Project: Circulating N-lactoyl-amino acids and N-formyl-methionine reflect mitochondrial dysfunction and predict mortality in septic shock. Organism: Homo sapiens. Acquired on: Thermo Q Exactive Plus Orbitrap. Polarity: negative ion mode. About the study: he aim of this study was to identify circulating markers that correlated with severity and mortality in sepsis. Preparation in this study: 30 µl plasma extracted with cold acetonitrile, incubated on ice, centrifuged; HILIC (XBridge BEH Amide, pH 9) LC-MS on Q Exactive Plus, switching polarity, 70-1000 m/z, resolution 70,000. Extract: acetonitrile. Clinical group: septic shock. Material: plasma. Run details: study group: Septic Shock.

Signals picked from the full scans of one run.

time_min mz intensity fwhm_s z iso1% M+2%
2.15 358.874 5.9e4 11 - - -
2.15 355.669 5.7e4 21 - - -
2.15 207.051 5.5e4 19 - - -
2.15 268.930 5.4e4 13 - - -
2.15 477.150 4.7e4 10 - - -
2.15 179.930 3.5e4 9 - - -
2.15 174.907 3.0e4 9 - - -
2.17 413.054 3.9e5 18 1 17 -
2.17 265.990 2.3e5 18 - - -
2.17 218.896 2.1e5 13 - - -
2.17 337.004 2.0e5 13 1 13 99
2.17 179.844 1.9e5 16 - - -
2.17 561.207 1.7e5 12 1 30 105
2.17 534.947 1.7e5 13 1 16 -
2.17 532.949 1.4e5 13 - - -
2.17 171.848 1.1e5 18 - - -
2.17 157.102 9.2e4 19 - - -
2.17 661.168 8.1e4 16 - - -
2.17 203.903 8.0e4 10 - - -
2.17 412.060 7.7e4 17 - - -
2.17 356.876 5.9e4 11 - - -
2.17 226.761 5.7e4 18 - - -
2.17 257.078 4.9e4 13 - - -
2.17 181.928 4.7e4 9 - - -
2.17 576.250 4.7e4 12 - - -
2.17 162.920 4.4e4 13 - - -
2.17 574.252 3.9e4 12 - - -
2.17 179.867 3.8e4 6 - - -
2.17 373.607 3.7e4 9 - - -
2.17 391.667 3.3e4 6 - - -
2.17 288.729 3.0e4 5 - - -
2.19 100.004 5.8e5 15 - - -
2.19 119.050 1.5e5 24 - - -
2.19 284.733 7.2e4 11 - - -
2.19 106.044 6.6e4 5 - - -
2.19 375.605 4.0e4 10 - - -
2.19 102.056 2.9e4 15 - - -
2.19 162.077 2.9e4 5 - - -
2.19 282.735 2.8e4 6 - - -
2.19 164.899 2.7e4 11 - - -
2.21 180.827 9.4e5 13 - - -
2.21 189.004 2.4e5 15 - - -
2.21 409.157 9.0e4 19 - - -
2.21 200.797 8.5e4 13 - - -
2.21 118.911 8.5e4 18 - - -
2.21 286.731 6.6e4 11 - - -
2.21 157.014 3.0e4 17 - - -
2.23 184.823 9.4e5 13 - - -
2.23 211.073 5.6e5 12 - - -
2.23 117.019 1.8e5 17 - - -
2.23 230.978 1.8e5 11 - - -
2.23 177.129 1.7e5 19 - - -
2.23 355.168 1.2e5 22 - - -
2.23 301.683 1.2e5 16 - - -
2.23 124.040 9.3e4 19 - - -
2.23 161.009 7.9e4 17 - - -
2.23 299.685 4.5e4 15 - - -
2.23 521.987 4.4e4 5 - - -
2.23 369.156 3.3e4 30 - - -
2.23 266.918 3.1e4 16 - - -
2.23 222.818 3.0e4 6 - - -
2.23 194.057 2.9e4 9 - - -
2.25 411.056 3.8e5 17 - - -
2.25 232.975 1.9e5 11 - - -
2.25 526.218 1.0e5 16 - - -
2.25 528.215 9.6e4 16 - - -
2.25 136.877 9.4e4 15 - - -
2.25 120.909 9.2e4 18 - - -
2.25 736.200 4.4e4 12 - - -
2.25 391.150 4.4e4 16 - - -
2.25 395.061 4.3e4 11 - - -
2.25 209.082 4.1e4 21 - - -
2.25 197.057 3.6e4 7 - - -
2.25 432.193 3.6e4 30 - - -
2.25 140.873 3.5e4 8 - - -
2.25 475.134 3.4e4 10 - - -
2.25 162.901 3.3e4 11 - - -
2.25 377.270 3.1e4 13 - - -
2.27 311.223 6.5e5 28 1 20 -
2.27 111.020 3.1e5 12 - - -
2.27 114.936 2.5e5 32 - - -
2.27 255.125 2.4e5 19 - - -
2.27 437.134 2.2e5 18 1 28 108
2.27 580.362 1.5e5 30 1 38 -
2.27 555.350 1.2e5 23 1 19 -
2.27 318.017 9.4e4 8 - - -
2.27 545.249 8.0e4 15 1 34 98
2.27 582.379 7.8e4 30 1 41 -
2.27 106.041 5.9e4 56 - - -
2.27 526.199 5.8e4 7 - - -
2.27 524.202 5.4e4 10 - - -
2.27 393.147 5.3e4 15 - - -
2.27 417.053 4.8e4 17 - - -
2.27 738.198 4.2e4 12 - - -
2.27 373.177 3.9e4 10 - - -
2.27 563.347 3.6e4 10 - - -
2.27 397.059 3.5e4 10 - - -
2.27 264.921 3.2e4 16 - - -
2.27 250.109 2.7e4 6 - - -
2.29 440.063 4.3e5 8 1 21 95
